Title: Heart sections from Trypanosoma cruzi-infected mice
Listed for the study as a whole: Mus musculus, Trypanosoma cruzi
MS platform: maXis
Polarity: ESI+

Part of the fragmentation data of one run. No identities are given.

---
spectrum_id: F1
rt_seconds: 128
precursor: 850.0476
mzs: [164.9601,175.9936,245.9397,247.9443,254.9738,266.9279,299.9204,319.9367,337.9600,431.9361,563.9783,675.9647,807.9993,808.9941]
intensities: [7,7,7,6,12,10,8,7,8,9,9,10,100,21]

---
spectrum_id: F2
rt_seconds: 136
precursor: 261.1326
mzs: [85.0320,99.0449,99.0804,100.0759,104.9435,116.9865,122.0969,123.0834,131.9533,171.1168,204.1808,205.0973,215.0281,261.1341]
intensities: [10,9,11,10,18,12,12,9,11,11,11,12,10,100]

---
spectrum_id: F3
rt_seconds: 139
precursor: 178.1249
mzs: [91.0553,92.0627,97.0080,98.0703,105.0475,107.0498,107.9554,117.0168,119.0500,120.0537,134.0617,151.0076,165.0464,178.1221]
intensities: [100,12,13,10,23,13,10,10,65,10,12,15,11,13]

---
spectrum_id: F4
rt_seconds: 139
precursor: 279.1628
mzs: [85.0685,99.0415,108.9629,112.1131,121.0314,143.0750,149.0255,162.0512,171.0229,175.1133,202.9113,215.0648,219.0506,236.0891]
intensities: [11,10,10,11,36,12,100,12,12,15,11,10,10,12]

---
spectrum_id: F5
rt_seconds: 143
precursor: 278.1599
mzs: [79.0553,97.0426,98.9854,121.0291,121.0598,121.9728,142.0759,149.0252,155.0057,167.0345,227.0227,229.0025,237.9047,245.1389]
intensities: [14,12,13,15,12,13,14,100,13,23,13,13,14,20]

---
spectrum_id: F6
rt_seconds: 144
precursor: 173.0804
mzs: [86.0061,98.9778,100.0737,105.0731,107.9789,111.0445,118.9873,129.1067,136.0819,145.0827,155.0668,173.0808]
intensities: [10,8,7,8,4,10,10,9,9,9,6,100]

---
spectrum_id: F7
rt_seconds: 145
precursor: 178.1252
mzs: [91.0572,103.0285,105.0471,119.0534,120.0823,123.0832,130.0186,137.0879,151.0255,151.0759,152.9888,167.0023,171.0035,171.0168]
intensities: [100,6,15,18,11,10,8,8,10,9,6,8,7,8]

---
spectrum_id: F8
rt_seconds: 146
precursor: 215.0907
mzs: [79.0230,95.0894,98.0169,105.0063,113.0327,120.0454,121.0325,124.9891,133.9347,149.1064,149.9475,159.1020,164.9505,174.1497]
intensities: [100,11,15,15,13,13,17,27,12,21,14,12,11,17]

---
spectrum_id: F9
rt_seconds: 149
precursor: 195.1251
mzs: [91.0543,95.0503,97.0286,107.0501,107.1073,120.0534,135.0439,136.0546,137.0995,151.0945,156.9942,160.0058,175.0351,178.0612]
intensities: [19,22,15,33,17,14,100,15,16,17,18,16,15,14]

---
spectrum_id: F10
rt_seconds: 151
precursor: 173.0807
mzs: [88.0238,89.0179,90.9046,97.0097,104.0519,107.9487,108.9137,111.9833,116.0633,128.0495,135.9509,143.0875,150.0209,173.0806]
intensities: [10,9,8,6,6,7,9,9,7,9,6,11,9,100]

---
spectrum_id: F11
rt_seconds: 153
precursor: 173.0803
mzs: [81.0379,84.0016,84.9629,86.0340,87.0483,91.0588,93.0737,107.0856,115.0588,118.9442,122.0279,139.0789,145.0888,173.0806]
intensities: [16,16,16,13,13,13,15,17,13,18,24,16,18,100]

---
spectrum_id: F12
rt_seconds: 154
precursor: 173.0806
mzs: [81.0716,90.9086,105.0367,116.0988,131.9723,136.9283,145.0080,145.0820,173.0830]
intensities: [9,12,9,7,11,5,10,9,100]

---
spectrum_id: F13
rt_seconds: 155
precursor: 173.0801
mzs: [87.0463,95.0893,98.0319,106.0276,110.9075,111.0415,112.9704,116.0710,126.9292,144.9410,149.9371,173.0811]
intensities: [19,16,12,12,11,5,13,8,16,11,10,100]

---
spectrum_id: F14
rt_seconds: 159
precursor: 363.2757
mzs: [82.0811,88.0288,114.1068,124.1364,139.0223,149.0227,153.0027,155.0245,156.0177,156.9988,171.0167,173.0145,185.0081,319.0880]
intensities: [8,7,8,7,11,14,8,35,9,17,100,16,7,9]

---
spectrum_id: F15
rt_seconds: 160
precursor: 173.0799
mzs: [79.0246,93.0442,95.0092,98.9826,126.9262,133.0637,171.0002,173.0809]
intensities: [12,12,11,5,9,9,6,100]

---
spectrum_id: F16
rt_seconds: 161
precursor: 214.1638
mzs: [77.0066,77.0443,79.0231,93.0377,95.0179,97.0364,102.0441,113.0251,117.0740,131.0893,135.0825,142.0479,155.1256,191.1453]
intensities: [12,11,100,10,9,16,6,8,7,11,19,6,6,6]

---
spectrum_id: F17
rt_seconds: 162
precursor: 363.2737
mzs: [82.0409,118.0767,121.0881,121.1034,153.0032,155.0197,157.0013,171.0152,172.9971,203.0894,209.1211,217.1687,251.1537,363.2777]
intensities: [5,6,7,6,16,30,13,100,8,5,6,6,15,11]

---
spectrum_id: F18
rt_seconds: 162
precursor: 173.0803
mzs: [79.0237,93.0360,95.0139,95.0864,122.0211,131.0797,145.0142,146.9386,147.0384,157.0646,173.0812]
intensities: [28,15,5,12,20,26,13,12,14,17,100]

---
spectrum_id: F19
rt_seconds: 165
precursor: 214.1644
mzs: [75.0308,79.0230,81.0014,85.0659,89.0446,95.0189,97.0354,115.0585,117.0762,131.0894,154.1179,167.9535,191.0081]
intensities: [9,100,7,4,12,20,28,6,12,8,5,4,5]

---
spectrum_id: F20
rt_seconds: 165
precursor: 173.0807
mzs: [79.0252,81.0730,84.9618,88.0229,91.0624,95.0538,103.0129,113.0306,129.0701,173.0805]
intensities: [11,9,12,9,8,9,9,11,7,100]

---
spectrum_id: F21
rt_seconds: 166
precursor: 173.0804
mzs: [79.0200,81.0357,90.9070,93.0739,111.0443,117.0708,122.0201,129.0694,145.0976,152.9878,173.0796]
intensities: [10,9,10,7,8,5,10,7,6,9,100]

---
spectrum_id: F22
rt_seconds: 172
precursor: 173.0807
mzs: [83.0455,84.9393,94.0816,110.9152,122.0222,154.0812,173.0816]
intensities: [9,15,17,16,7,13,100]

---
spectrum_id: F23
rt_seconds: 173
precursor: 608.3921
mzs: [86.0982,104.1089,125.0017,184.0751,185.0782,608.4008]
intensities: [43,5,22,100,9,7]

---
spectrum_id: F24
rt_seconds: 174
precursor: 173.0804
mzs: [117.0451,121.1049,122.0223,173.0805]
intensities: [13,12,10,100]

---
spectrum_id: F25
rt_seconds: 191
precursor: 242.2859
mzs: [79.0541,84.0844,85.1030,91.0575,113.0211,120.0542,121.0964,149.1333,169.0627,172.9940,224.0893,225.1418]
intensities: [33,54,58,100,60,68,70,37,56,37,37,33]

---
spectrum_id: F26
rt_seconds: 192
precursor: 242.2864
mzs: [78.9995,118.0406,119.0806,126.9839,129.0763,131.0288,138.0919,157.0969,188.0696,198.1820,242.2873]
intensities: [11,9,9,11,10,13,11,8,8,10,100]

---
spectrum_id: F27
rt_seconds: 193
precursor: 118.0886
mzs: [76.9345,94.9446,102.0109,104.0630,118.0880]
intensities: [10,10,4,8,100]

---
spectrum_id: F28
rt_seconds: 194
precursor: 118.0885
mzs: [76.9331,94.9433,100.0784,107.9617,112.9621,118.0891]
intensities: [10,10,13,9,13,100]

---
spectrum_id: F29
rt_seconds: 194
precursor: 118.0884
mzs: [76.9358,78.9381,91.0557,100.1160,116.0572,118.0871]
intensities: [12,12,10,15,7,100]

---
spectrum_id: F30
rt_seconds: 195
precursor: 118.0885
mzs: [76.9395,94.9452,102.0539,112.9536,118.0902]
intensities: [15,19,10,12,100]

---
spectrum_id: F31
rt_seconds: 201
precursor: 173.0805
mzs: [88.0240,105.0741,112.1128,119.0615,120.9597,130.0893,173.0819]
intensities: [9,9,13,8,12,14,100]

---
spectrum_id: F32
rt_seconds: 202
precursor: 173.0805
mzs: [128.1130,130.0652,134.0503,141.9577,149.0158,173.0799]
intensities: [11,9,18,13,9,100]

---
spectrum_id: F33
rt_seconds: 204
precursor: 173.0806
mzs: [86.9489,88.0182,88.0891,120.9614,124.0749,131.0873,132.0757,140.0328,173.0814]
intensities: [16,19,17,19,16,26,12,16,100]

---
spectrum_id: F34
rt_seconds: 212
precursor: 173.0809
mzs: [78.9986,109.0999,130.0640,131.0872,173.0812]
intensities: [8,13,13,13,100]

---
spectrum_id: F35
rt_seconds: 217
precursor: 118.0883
mzs: [74.9362,76.9342,91.0593,94.9458,118.0883]
intensities: [12,11,13,10,100]

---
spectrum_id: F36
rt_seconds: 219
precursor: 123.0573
mzs: [80.0487,81.0718,96.0479,99.0077,99.9501,123.0565]
intensities: [22,6,3,10,3,100]

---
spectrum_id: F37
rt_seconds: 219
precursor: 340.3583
mzs: [75.0658,82.0320,84.0500,84.0839,88.0793,95.0852,97.0674,107.1007,110.0724,123.0804,161.0976,184.0746,197.0473,322.1954]
intensities: [51,75,52,45,100,41,38,51,45,41,51,72,79,59]

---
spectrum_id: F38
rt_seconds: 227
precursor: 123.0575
mzs: [74.9395,78.0359,80.0518,81.0565,91.0561,96.0449,108.0688,123.0567]
intensities: [6,5,89,6,13,30,9,100]

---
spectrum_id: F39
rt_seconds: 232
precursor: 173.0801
mzs: [82.0324,85.9480,95.0865,98.0978,99.0015,115.0585,125.9527,173.0783]
intensities: [14,8,9,13,4,7,8,100]

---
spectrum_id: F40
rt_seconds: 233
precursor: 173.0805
mzs: [84.0489,116.0626,130.0790,131.0835,132.0083,157.1293,173.0794]
intensities: [14,13,14,11,13,5,100]

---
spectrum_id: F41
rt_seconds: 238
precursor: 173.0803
mzs: [85.0686,86.0620,119.0055,155.0652,173.0799]
intensities: [21,14,12,15,100]

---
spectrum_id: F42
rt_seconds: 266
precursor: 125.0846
mzs: [80.0504,81.0506,83.0627,96.0829,101.9505,102.9522,116.9721]
intensities: [100,41,86,59,34,34,76]

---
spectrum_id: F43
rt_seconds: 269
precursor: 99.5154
mzs: [84.9453,88.9732,94.9419,96.0096,97.0165]
intensities: [84,53,36,58,100]

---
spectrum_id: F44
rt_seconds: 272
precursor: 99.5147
mzs: [83.0866,87.0157,88.0062,93.0101,97.0123]
intensities: [40,27,36,31,100]

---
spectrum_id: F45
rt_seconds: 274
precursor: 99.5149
mzs: [74.9389,93.9593,95.5082,97.0113]
intensities: [30,27,30,100]

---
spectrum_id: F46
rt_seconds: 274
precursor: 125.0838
mzs: [79.9368,81.0744,82.0630,83.0626,84.0652,98.0563,99.0980,116.9727,125.0856]
intensities: [100,70,71,100,38,75,86,59,91]

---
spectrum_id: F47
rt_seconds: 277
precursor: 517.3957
mzs: [184.0754,194.9997,197.0153,198.9945,210.9880,213.0100,214.9885,217.0064,229.0012,231.0210,232.9978,247.0165,248.0106,517.3955]
intensities: [32,39,85,64,37,98,45,55,63,55,94,100,38,59]

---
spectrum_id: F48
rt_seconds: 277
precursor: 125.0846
mzs: [83.0636,84.0451,107.0631,116.9730,125.0853]
intensities: [72,23,100,35,79]

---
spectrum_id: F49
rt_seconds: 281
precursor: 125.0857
mzs: [74.9396,82.0708,83.0609,97.0303,102.9487,107.0472,107.0654,116.9750]
intensities: [29,46,100,26,27,46,51,27]

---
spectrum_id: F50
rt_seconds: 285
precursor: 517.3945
mzs: [184.0715,194.9950,197.0118,198.9918,213.0087,214.9875,217.0058,229.0021,230.0027,231.0177,232.9975,247.0134,311.1197,517.3965]
intensities: [15,25,79,30,34,23,22,57,15,41,41,100,16,40]

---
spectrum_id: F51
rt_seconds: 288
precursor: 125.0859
mzs: [83.0615,84.0594,97.0835,109.0071,116.9710,125.0834]
intensities: [41,26,31,27,26,100]

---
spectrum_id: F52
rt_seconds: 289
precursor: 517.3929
mzs: [194.9948,197.0136,198.0145,198.9942,213.0101,214.9862,217.0037,229.0025,231.0087,232.0213,232.9952,247.0148,309.1380,517.3904]
intensities: [21,100,24,46,78,23,39,75,24,14,59,68,16,33]

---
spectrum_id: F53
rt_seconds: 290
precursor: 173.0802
mzs: [84.0835,102.9514,114.0541,131.0880,145.0575,146.1021,173.0795]
intensities: [12,11,15,12,6,11,100]

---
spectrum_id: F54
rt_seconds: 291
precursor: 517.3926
mzs: [184.0746,197.0127,198.0100,198.9936,213.0085,214.9856,217.0051,229.0047,231.0169,232.9990,247.0129,248.0106,249.0091,517.3849]
intensities: [15,77,24,39,69,40,39,41,50,79,100,38,19,21]

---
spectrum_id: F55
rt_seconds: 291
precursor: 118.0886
mzs: [76.9343,88.0046,94.9461,112.9534,118.0879]
intensities: [7,11,46,14,100]

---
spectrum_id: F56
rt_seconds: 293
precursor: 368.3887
mzs: [79.0571,82.0760,88.0782,91.0583,95.0857,97.1056,105.0718,119.0588,154.9471,180.0676,225.0484,242.1414,324.2309,368.3934]
intensities: [9,13,19,32,10,12,21,10,11,9,10,11,9,100]

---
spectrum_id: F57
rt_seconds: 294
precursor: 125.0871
mzs: [78.0475,83.0614,107.0593,110.9594,125.0861]
intensities: [25,100,24,8,45]

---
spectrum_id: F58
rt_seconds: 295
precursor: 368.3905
mzs: [82.0735,86.0948,91.0566,97.1117,109.1061,119.0823,161.1328,184.0757,201.1563,202.0270,235.0334,268.3026,285.0107,368.3947]
intensities: [13,11,14,16,15,15,19,12,11,11,11,11,12,100]

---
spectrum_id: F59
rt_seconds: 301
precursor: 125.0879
mzs: [83.0614,84.0476,116.9736]
intensities: [100,32,20]

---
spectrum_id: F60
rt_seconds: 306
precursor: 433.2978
mzs: [161.0668,179.0074,182.9980,195.0016,197.0123,198.9904,213.0075,214.9846,217.0017,229.0009,230.0027,233.0051,247.0170,267.0916]
intensities: [18,25,24,30,100,57,61,49,52,70,19,27,55,19]
